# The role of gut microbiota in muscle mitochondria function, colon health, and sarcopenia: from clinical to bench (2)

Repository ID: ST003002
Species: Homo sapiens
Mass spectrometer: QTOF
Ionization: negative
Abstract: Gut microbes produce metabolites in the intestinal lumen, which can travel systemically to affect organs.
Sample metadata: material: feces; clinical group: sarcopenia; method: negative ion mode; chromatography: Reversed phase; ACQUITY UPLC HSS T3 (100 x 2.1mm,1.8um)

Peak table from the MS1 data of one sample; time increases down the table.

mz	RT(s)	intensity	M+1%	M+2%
121.923	135	3.2e2	-	-
181.839	135	3.2e2	-	-
142.033	135	8.3e2	-	-
243.895	135	4.1e2	-	-
193.816	135	3.6e2	-	-
186.024	136	5.6e2	-	-
228.124	136	4.6e2	-	-
233.102	136	3.6e2	-	-
393.892	136	3.2e2	-	-
251.030	136	7.8e2	-	-
159.032	136	7.3e2	-	-
162.056	137	1.2e3	-	-
117.035	137	5.7e2	-	-
176.036	137	4.3e2	-	-
166.866	138	3.3e2	-	-
119.948	138	3.0e2	-	-
148.040	139	6.9e2	-	-
99.009	139	4.4e2	-	-
254.067	139	7.8e2	-	-
222.830	139	6.7e2	-	-
124.041	139	4.9e2	-	-
180.029	140	5.4e2	-	-
211.047	140	9.9e2	-	-
254.949	141	3.4e2	-	-
329.873	141	5.2e2	-	-
253.119	141	4.1e2	-	-
203.832	141	3.2e2	-	-
216.124	142	1.3e3	-	-
207.107	142	4.0e2	-	-
137.025	142	9.2e2	-	-
109.030	142	8.0e2	-	-
168.030	142	6.3e2	-	-
327.876	142	5.0e2	-	-
393.892	143	2.9e2	-	-
116.051	144	5.7e2	-	-
269.914	144	9.1e2	-	-
117.056	144	4.3e2	-	-
229.156	144	4.1e2	-	-
167.033	145	6.8e2	-	-
305.891	145	6.7e2	-	-
